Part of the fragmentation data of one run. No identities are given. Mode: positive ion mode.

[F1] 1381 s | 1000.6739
```
309.278 100,
227.200 11,
171.138 10,
133.086 7,
99.044 3,
155.070 3,
111.044 3,
199.169 1,
177.112 1,
125.059 1,
353.305 1
```

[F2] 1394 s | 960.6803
```
309.278 100,
133.086 11,
227.200 5,
171.138 4,
310.282 4,
177.112 2,
353.304 2,
335.293 1
```

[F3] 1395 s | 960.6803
```
943.648 100,
309.285 54,
900.701 14,
353.264 7,
441.339 5,
899.648 4,
335.319 4,
635.383 3,
485.265 3,
397.208 2,
855.742 2,
529.330 2,
573.426 1,
942.189 1,
227.152 1,
265.164 1
```

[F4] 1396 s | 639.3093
```
583.247 100,
527.185 31,
582.244 22,
639.310 15,
526.183 14,
394.089 8,
395.091 7,
393.086 4,
337.023 3,
471.121 3,
338.026 3,
525.179 2,
339.027 2,
470.119 2
```

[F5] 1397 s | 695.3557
```
309.278 100,
311.293 55,
102.127 25,
283.263 15,
310.280 14,
184.073 14,
506.353 10,
376.266 7,
171.154 7,
604.299 7,
438.951 6,
530.190 6,
227.818 6,
222.187 6,
273.804 6,
202.021 6,
331.188 6,
153.859 5
```

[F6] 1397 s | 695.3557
```
678.558 100,
687.028 69,
635.603 37,
677.620 23,
311.322 17,
639.394 14,
506.435 10,
583.531 6,
634.535 6,
637.210 6,
283.146 6,
665.567 5,
621.506 4,
505.420 4,
676.569 4,
309.337 4,
594.474 4,
439.393 3
```

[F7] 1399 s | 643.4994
```
531.374 100,
557.428 93,
490.411 40,
613.543 32,
587.434 23,
378.275 21,
475.302 20,
445.333 13,
626.528 12,
501.408 8,
625.515 8,
516.411 5,
488.465 3,
489.451 2,
513.436 2,
570.452 2,
444.330 2,
154.157 1
```

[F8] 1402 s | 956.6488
```
309.278 100,
227.200 19,
171.138 18,
133.086 7,
155.070 3,
99.044 3,
111.044 3,
199.169 2,
177.112 1,
125.060 1,
353.304 1,
131.070 1
```

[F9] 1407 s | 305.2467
```
305.244 100,
202.130 60,
165.091 39,
135.080 27,
151.075 27,
201.127 23,
175.111 22,
203.132 14,
149.096 9,
174.099 9,
173.096 7,
161.096 7,
179.106 6,
109.101 5,
147.080 5,
220.140 4,
189.127 4,
178.094 4
```

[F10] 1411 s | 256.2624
```
239.184 100,
221.244 61,
238.178 56,
196.179 33,
203.143 23,
102.088 23,
200.179 14,
137.059 11,
195.212 11,
172.216 7,
214.250 7,
116.123 6,
210.159 6,
228.098 5,
157.165 5,
199.192 5,
186.198 4,
198.216 4
```

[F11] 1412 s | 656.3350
```
377.262 100,
376.259 80,
611.422 64,
227.200 62,
199.169 51,
133.086 39,
292.202 22,
293.207 22,
600.257 16,
527.362 13,
228.203 13,
606.580 11,
283.265 11,
524.770 10,
217.902 10,
217.771 9,
103.075 9,
184.070 9
```

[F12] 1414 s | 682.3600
```
581.241 100,
525.179 41,
393.085 19,
637.304 13,
337.023 9,
469.116 5,
102.127 2,
184.073 2,
239.046 2,
147.117 2,
295.109 1
```

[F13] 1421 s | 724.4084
```
309.278 100,
297.278 17,
310.283 10,
283.264 7,
526.163 6,
184.075 6,
345.258 5,
133.085 5,
287.984 5,
95.086 4,
656.965 4,
145.025 4,
98.087 4,
307.186 4,
388.279 4,
335.875 3,
336.014 3,
250.980 3
```

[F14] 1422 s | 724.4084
```
309.320 100,
707.662 58,
638.387 31,
706.608 29,
679.625 19,
637.360 19,
310.364 16,
686.707 10,
364.342 9,
661.530 7,
666.695 6,
664.547 5,
311.313 5,
361.329 5,
647.543 5,
691.852 4,
618.802 4,
297.339 4
```

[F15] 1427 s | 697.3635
```
309.278 100,
310.281 58,
133.086 9,
177.111 2,
199.133 1
```

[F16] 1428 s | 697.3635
```
680.563 100,
679.618 63,
309.323 40,
310.301 23,
678.930 8,
637.437 7,
323.400 3,
638.523 2,
610.412 2,
688.446 1,
283.260 1,
353.354 1,
371.256 1,
354.391 1,
662.605 1,
639.569 1,
635.724 1,
636.771 1
```

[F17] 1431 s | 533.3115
```
515.411 100,
420.344 61,
421.359 47,
516.440 23,
419.267 19,
475.501 17,
524.714 14,
514.500 11,
379.350 9,
392.337 9,
378.378 9,
477.398 8,
473.445 8,
497.484 7,
487.476 7,
391.177 6,
417.356 6,
518.534 6
```

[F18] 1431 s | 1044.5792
```
171.138 100,
227.200 98,
309.278 41,
283.263 33,
199.132 21,
666.915 5,
673.662 4,
111.044 4,
965.243 4,
404.161 4,
614.456 3,
127.825 3,
264.292 3
```

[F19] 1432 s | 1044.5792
```
1027.700 100,
1027.032 36,
309.315 22,
1009.640 17,
227.151 14,
283.251 12,
877.512 11,
759.448 9,
983.681 5,
1006.775 5,
984.711 4,
741.367 4,
1008.621 4,
723.453 3,
327.331 3,
521.442 3,
525.543 3,
609.366 3
```

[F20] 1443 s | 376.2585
```
131.042 100,
358.335 89,
113.134 54,
293.121 44,
359.312 39,
302.233 39,
320.208 33,
357.340 31,
85.095 15,
331.357 15,
319.245 14,
253.288 12,
99.135 11,
95.110 11,
236.280 10,
123.076 10,
97.109 10,
137.154 10
```

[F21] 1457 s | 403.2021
```
347.126 100,
385.349 26,
291.128 6,
329.236 5,
283.348 5,
249.165 4,
386.314 4,
149.128 3,
384.414 3,
345.401 3,
357.374 3,
348.147 3,
123.066 3,
253.245 3,
367.444 2,
247.298 2,
263.270 2,
109.111 2
```

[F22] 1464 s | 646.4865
```
534.379 100,
599.549 22,
631.526 22,
541.478 11,
475.442 10,
492.394 7,
518.439 5,
574.526 4,
628.575 2,
585.577 2,
429.420 2,
517.444 2,
487.402 2,
363.228 2,
422.420 1,
380.269 1,
600.553 1,
560.554 1
```

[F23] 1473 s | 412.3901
```
394.348 100,
395.356 88,
356.349 29,
393.363 15,
290.287 11,
376.325 11,
377.418 10,
366.417 9,
355.249 8,
367.323 7,
352.372 6,
99.115 6,
370.321 6,
289.271 6,
149.150 5,
383.473 4,
269.180 4,
375.424 4
```

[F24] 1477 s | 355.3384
```
338.361 100,
337.389 57,
320.344 32,
299.238 10,
326.402 6,
302.323 5,
239.243 4,
97.135 3,
253.250 2,
254.281 2,
240.268 2,
112.137 2,
125.141 2,
83.114 2,
267.309 2,
236.274 2,
255.314 2,
282.270 2
```

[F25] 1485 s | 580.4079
```
496.391 100,
562.423 22,
524.404 16,
525.250 10,
497.352 6,
563.459 4,
478.412 3,
571.332 2,
439.369 2,
440.341 2,
376.418 1,
545.453 1
```

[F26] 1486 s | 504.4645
```
391.356 100,
364.338 42,
392.319 36,
504.463 35,
390.394 34,
443.295 18,
461.306 18,
363.379 15,
365.353 15,
140.138 6,
486.361 5,
141.147 4,
459.359 3,
251.214 2,
252.242 2,
476.420 1
```

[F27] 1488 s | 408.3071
```
390.336 100,
391.340 89,
250.168 67,
221.141 66,
266.165 52,
362.379 51,
389.396 31,
249.143 22,
406.310 21,
222.195 19,
220.156 13,
363.296 12,
372.427 12,
350.357 11,
352.326 11,
123.130 10,
248.110 7,
294.178 7
```

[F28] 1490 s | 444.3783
```
426.370 100,
427.287 74,
388.300 47,
318.315 23,
389.318 20,
399.312 14,
321.389 14,
257.280 13,
371.360 11,
285.273 9,
309.193 9,
205.206 9,
311.330 9,
286.159 8,
220.231 8,
387.400 8,
381.417 8,
434.937 8
```

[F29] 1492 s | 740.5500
```
723.471 100,
309.249 47,
227.136 11,
171.195 5,
441.310 2,
353.249 2,
335.281 1,
485.340 1,
635.592 1,
459.287 1
```

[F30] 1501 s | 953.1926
```
283.261 100,
935.607 77,
917.766 58,
671.544 42,
284.357 30,
868.512 29,
227.170 29,
936.514 26,
934.498 25,
927.273 25,
918.729 24,
894.650 22,
598.441 20,
746.134 20,
796.057 20,
886.778 19,
875.579 19,
914.772 18
```

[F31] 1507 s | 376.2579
```
358.346 100,
357.315 37,
250.205 36,
236.199 23,
293.233 22,
359.223 21,
302.311 11,
320.276 8,
292.271 8,
291.269 8,
319.263 6,
193.185 6,
207.166 6,
263.312 5,
235.171 5,
306.163 5,
109.139 5,
341.274 5
```

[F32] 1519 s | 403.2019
```
347.146 100,
385.333 65,
329.273 8,
367.332 7,
291.056 6,
217.092 6,
123.128 6,
345.311 5,
151.100 5,
281.335 5,
149.079 5,
300.330 4,
357.353 4,
263.326 4,
301.369 4,
283.261 3,
277.244 3,
386.294 3
```

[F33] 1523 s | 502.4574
```
390.327 100,
363.284 46,
389.360 8,
140.126 8,
251.187 3,
364.064 2,
391.453 2,
277.179 2
```

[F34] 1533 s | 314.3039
```
296.294 100,
314.301 50,
286.310 15,
95.085 5,
128.107 5,
142.122 4,
97.101 4,
258.250 4,
114.091 3,
109.101 3,
296.333 3,
111.116 3,
184.170 3,
156.138 2,
247.241 2,
123.116 2,
212.200 2,
240.230 2
```

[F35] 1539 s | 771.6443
```
754.643 100,
753.699 97,
736.481 93,
659.698 47,
713.645 29,
755.724 24,
660.716 24,
459.361 24,
762.803 22,
711.588 20,
708.487 19,
685.639 17,
194.991 16,
599.615 16,
461.450 15,
697.770 14,
568.372 13,
725.583 13
```

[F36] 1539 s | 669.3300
```
369.182 100,
181.026 47,
613.267 46,
557.205 40,
313.119 24,
301.155 19,
245.093 11,
501.143 11,
283.109 7,
669.329 6,
227.047 4,
147.117 3,
383.197 2,
297.124 2,
327.135 2,
257.057 2,
353.187 1,
637.305 1
```

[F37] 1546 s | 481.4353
```
463.461 100,
464.429 22,
435.398 18,
445.443 17,
421.339 10,
393.430 9,
423.402 8,
417.437 7,
425.449 6,
462.525 6,
449.440 5,
407.494 4,
351.404 3,
151.138 3,
123.125 3,
335.374 3,
349.308 2,
424.687 2
```

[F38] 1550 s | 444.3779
```
426.433 100,
388.228 69,
427.349 55,
345.297 39,
389.336 37,
223.108 27,
224.178 20,
386.444 20,
257.217 17,
387.335 16,
360.350 14,
435.986 14,
408.214 10,
409.315 10,
236.255 8,
332.384 8,
301.113 8,
149.086 8
```

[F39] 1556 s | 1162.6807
```
1145.773 100,
877.665 17,
1127.912 16,
660.704 6,
1004.584 5,
871.629 5,
381.388 5,
1043.095 4,
1108.975 4,
505.307 4,
1049.465 4,
898.742 4,
841.132 4,
919.624 3,
645.541 3,
765.137 3,
311.351 3,
303.374 3
```

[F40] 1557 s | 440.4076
```
385.279 100,
422.407 83,
423.369 62,
405.448 32,
384.298 22,
356.290 11,
404.375 10,
382.404 10,
395.455 8,
387.407 7,
394.392 6,
358.316 6,
141.150 5,
357.252 5,
352.402 4,
123.111 3,
310.260 3,
195.220 3
```

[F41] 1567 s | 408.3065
```
390.376 100,
250.216 80,
221.154 60,
362.282 57,
266.179 49,
249.198 24,
389.374 21,
406.319 18,
222.238 17,
391.422 17,
220.232 10,
372.428 9,
123.083 9,
294.082 8,
348.367 7,
352.360 7,
248.272 6,
366.374 6
```

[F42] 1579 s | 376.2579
```
358.295 100,
250.180 56,
236.194 32,
357.327 26,
293.284 23,
359.238 19,
302.280 9,
292.240 9,
341.171 7,
320.241 7,
340.278 6,
249.262 6,
193.193 5,
235.279 5,
277.298 5,
291.221 5,
278.266 5,
110.124 5
```

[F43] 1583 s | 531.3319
```
419.299 100,
475.259 36,
140.107 20,
265.177 11,
404.276 11,
377.302 10,
473.394 8,
419.195 7,
309.161 4,
123.116 3,
151.147 3,
441.252 3,
457.248 2,
109.101 2,
123.080 2,
377.250 2,
149.059 2,
401.184 2
```

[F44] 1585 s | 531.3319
```
419.279 100,
475.252 53,
513.463 28,
473.398 11,
514.352 4,
377.358 4,
495.451 3,
471.383 3,
441.315 3,
475.858 2,
325.142 2,
485.368 2,
487.518 2,
404.315 2,
499.493 2,
457.178 2,
345.405 2,
516.422 1
```

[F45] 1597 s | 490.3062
```
473.303 100,
472.316 78,
482.033 28,
378.413 25,
447.244 19,
429.365 17,
455.391 10,
347.243 9,
416.371 7,
351.388 7,
434.322 6,
432.394 6,
445.356 6,
444.375 5,
308.332 5,
417.344 4,
458.498 4,
443.467 4
```

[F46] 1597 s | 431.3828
```
311.294 100,
312.297 92,
431.389 66,
123.080 6,
109.101 4,
123.116 4,
149.059 3,
98.984 2,
151.148 2,
137.132 2,
137.096 2,
315.229 2,
375.174 1,
95.085 1,
413.375 1,
343.014 1,
165.127 1,
149.132 1
```

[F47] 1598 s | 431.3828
```
312.321 100,
311.305 96,
244.151 95,
413.350 49,
228.202 29,
375.176 20,
431.387 19,
163.144 15,
209.256 14,
191.135 11,
226.173 10,
227.136 10,
373.364 10,
245.176 9,
414.251 8,
149.072 7,
181.156 6,
198.221 6
```

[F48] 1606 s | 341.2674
```
323.341 100,
267.325 67,
299.331 57,
229.212 41,
281.309 29,
296.367 27,
117.002 26,
285.270 22,
305.344 13,
97.135 11,
249.279 11,
313.340 9,
215.199 8,
125.166 8,
295.251 8,
268.326 7,
306.341 6,
135.079 6
```

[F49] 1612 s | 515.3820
```
459.279 100,
497.436 25,
441.269 21,
403.290 9,
498.460 5,
457.428 3,
496.790 2,
460.453 1,
480.456 1,
357.420 1,
443.430 1,
479.532 1,
309.162 1,
385.370 1
```

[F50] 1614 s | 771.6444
```
753.656 100,
736.637 78,
754.660 51,
459.387 44,
659.608 36,
433.389 31,
487.504 29,
762.759 23,
741.607 23,
697.689 20,
739.603 19,
488.445 19,
718.543 18,
696.159 18,
599.553 18,
677.632 16,
227.175 16,
660.548 15
```

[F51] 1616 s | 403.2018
```
347.125 100,
385.346 87,
313.343 17,
217.123 15,
384.442 13,
312.350 9,
329.204 8,
357.398 7,
291.160 7,
149.068 6,
314.372 6,
386.363 5,
347.937 5,
300.353 5,
345.383 5,
189.142 4,
311.361 4,
283.284 4
```

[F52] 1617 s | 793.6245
```
608.604 100,
408.379 92,
775.727 75,
776.677 46,
733.586 37,
607.703 34,
407.715 29,
735.665 28,
762.839 27,
606.745 26,
199.003 22,
250.217 22,
661.563 21,
764.115 21,
719.388 20,
758.564 18,
337.175 18,
747.478 18
```

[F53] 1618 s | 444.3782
```
311.358 100,
426.400 84,
427.355 57,
223.211 28,
312.204 21,
388.193 20,
412.326 16,
257.276 11,
265.177 10,
285.287 10,
384.228 9,
421.405 9,
387.142 8,
297.286 7,
97.099 7,
224.206 7,
408.192 6,
205.173 6
```

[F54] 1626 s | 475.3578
```
458.327 100,
419.214 39,
457.540 21,
418.255 10,
363.255 3,
417.344 3,
197.194 2,
332.276 2,
354.360 2,
429.372 2,
331.232 2,
456.456 1,
362.192 1,
198.187 1
```

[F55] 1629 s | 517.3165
```
499.411 100,
461.287 35,
471.288 16,
481.464 15,
500.413 12,
459.486 10,
443.307 8,
391.316 6,
460.441 6,
433.210 5,
405.346 5,
457.475 4,
489.267 4,
429.368 4,
377.162 4,
395.398 4,
363.129 4,
456.523 3
```

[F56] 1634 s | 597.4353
```
580.478 100,
579.473 60,
513.439 17,
541.322 14,
537.512 11,
539.359 9,
509.414 7,
495.472 6,
588.607 6,
565.551 5,
562.555 4,
512.488 4,
523.519 4,
369.291 4,
485.518 3,
521.576 3,
411.267 3,
409.301 3
```

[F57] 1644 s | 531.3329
```
419.299 100,
475.260 33,
140.107 21,
377.301 16,
265.177 10,
404.275 10,
446.358 8,
473.395 8,
419.194 4,
309.161 4,
441.254 4,
123.116 3,
250.177 3,
418.291 3,
123.081 2,
151.148 2,
109.101 2,
443.236 2
```

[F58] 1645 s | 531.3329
```
419.299 100,
475.270 55,
513.517 31,
446.349 16,
473.433 10,
377.273 7,
514.407 5,
495.453 4,
457.292 4,
471.459 4,
441.336 3,
445.381 3,
404.268 3,
401.314 2,
485.506 2,
409.451 2,
405.330 2,
512.466 2
```

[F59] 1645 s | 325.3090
```
325.307 100,
109.101 20,
123.117 19,
307.299 15,
95.085 13,
97.101 12,
149.132 10,
137.132 10,
111.117 9,
289.288 8,
151.148 7,
121.101 7,
163.148 7,
129.091 7,
125.096 6,
191.179 5,
125.132 5,
135.117 5
```

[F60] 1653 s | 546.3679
```
529.312 100,
528.430 77,
391.344 53,
459.190 29,
527.624 22,
488.365 19,
490.375 19,
511.366 15,
510.430 13,
487.413 10,
483.478 9,
501.443 9,
434.281 8,
458.519 7,
472.979 7,
485.764 7,
403.112 6,
514.607 5
```

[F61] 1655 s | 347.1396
```
291.106 100,
329.329 27,
202.239 7,
123.166 4,
263.300 4,
151.093 4,
165.202 3,
221.264 2,
277.218 2,
287.229 2,
231.265 2,
301.233 2,
249.241 2,
137.119 2,
330.268 2,
191.208 2,
253.133 2,
225.252 2
```

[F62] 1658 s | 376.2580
```
358.309 100,
250.196 71,
357.342 29,
236.209 28,
359.191 19,
293.193 14,
292.256 8,
302.288 7,
222.230 7,
221.244 6,
341.321 5,
207.141 4,
278.234 4,
306.174 4,
277.325 4,
208.144 4,
291.242 4,
123.143 4
```

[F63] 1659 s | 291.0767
```
273.233 100,
109.127 26,
123.107 26,
137.119 19,
274.125 17,
235.146 16,
179.114 14,
95.119 13,
151.081 12,
245.259 9,
221.254 9,
263.223 9,
189.172 9,
233.266 8,
227.811 7,
81.101 7,
135.116 7,
247.307 7
```

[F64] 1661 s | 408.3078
```
390.361 100,
296.058 65,
295.095 39,
221.142 30,
250.179 27,
362.275 25,
391.257 20,
389.377 19,
266.150 17,
278.127 14,
182.876 13,
277.032 12,
249.149 12,
123.133 12,
222.209 10,
220.143 9,
352.360 9,
350.296 8
```

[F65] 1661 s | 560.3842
```
102.127 100,
459.265 8,
417.219 6,
441.252 4,
227.199 4,
501.328 3,
95.085 3,
121.101 3,
108.092 3,
149.095 3,
283.143 3,
388.360 3,
250.080 3,
91.889 3,
157.875 3,
129.829 3,
381.327 3,
550.352 2
```

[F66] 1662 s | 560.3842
```
542.490 100,
543.434 77,
515.472 64,
525.400 21,
541.618 21,
502.514 20,
473.309 20,
419.271 14,
514.506 14,
504.403 12,
524.639 11,
500.520 11,
501.524 9,
499.251 9,
487.483 8,
551.781 8,
528.600 7,
469.392 7
```

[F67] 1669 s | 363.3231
```
251.144 100,
345.333 86,
307.141 54,
247.207 21,
305.274 14,
279.339 13,
327.325 13,
223.214 10,
265.265 10,
346.295 8,
149.025 8,
99.112 8,
293.308 8,
237.134 8,
252.288 6,
137.155 6,
153.170 6,
151.162 6
```

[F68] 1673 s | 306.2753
```
288.268 100,
289.187 26,
250.075 18,
264.178 9,
135.154 8,
248.214 8,
175.127 8,
136.168 8,
287.143 7,
151.183 6,
207.257 6,
109.146 6,
194.245 5,
137.165 5,
222.215 5,
243.168 5,
110.074 5,
252.125 5
```

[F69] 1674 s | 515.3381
```
459.265 100,
441.254 72,
403.203 59,
347.140 27,
385.192 20,
347.290 8,
109.101 6,
291.078 6,
402.296 5,
515.331 5,
443.385 5,
123.117 4,
149.060 4,
403.305 4,
137.096 3,
121.101 3,
95.085 3,
497.317 3
```

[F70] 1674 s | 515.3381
```
459.273 100,
497.399 31,
441.243 20,
403.244 8,
471.415 6,
498.340 5,
496.428 5,
402.307 3,
457.436 3,
472.342 3,
479.324 3,
480.359 2,
487.414 2,
389.250 2,
460.145 1,
384.951 1,
469.399 1,
347.314 1
```

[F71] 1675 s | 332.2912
```
314.365 100,
192.244 30,
315.324 25,
196.164 24,
205.231 17,
206.200 15,
195.154 15,
276.285 14,
229.233 14,
230.283 13,
149.185 13,
95.110 13,
202.125 10,
290.301 10,
275.160 10,
234.236 9,
150.053 9,
151.075 9
```

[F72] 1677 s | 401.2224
```
311.294 100,
401.223 98,
312.297 26,
345.161 23,
289.098 1,
216.232 1,
383.330 1
```

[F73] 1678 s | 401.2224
```
311.334 100,
312.300 29,
345.153 27,
383.334 12,
382.401 3,
233.169 2,
216.268 2,
365.095 2,
355.411 1,
384.356 1,
354.657 1
```

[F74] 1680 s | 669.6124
```
613.252 100,
227.175 54,
651.544 37,
652.459 37,
614.243 31,
611.473 22,
295.256 12,
369.226 12,
340.059 10,
634.539 9,
581.521 9,
557.393 7,
228.184 7,
595.526 7,
284.270 6,
609.441 6,
255.215 5,
612.454 5
```

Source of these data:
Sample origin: Homo sapiens
MS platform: LTQ Orbitrap Velos
Study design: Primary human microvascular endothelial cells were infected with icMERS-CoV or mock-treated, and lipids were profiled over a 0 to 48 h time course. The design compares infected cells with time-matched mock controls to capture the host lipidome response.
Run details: time: 0 h; method: lipidomics, positive mode, HSS T3 column, LTQ Orbitrap Velos; material: primary human microvascular endothelial cells; extract: MPLEx chloroform phase (lipids); treatment: mock infection
Data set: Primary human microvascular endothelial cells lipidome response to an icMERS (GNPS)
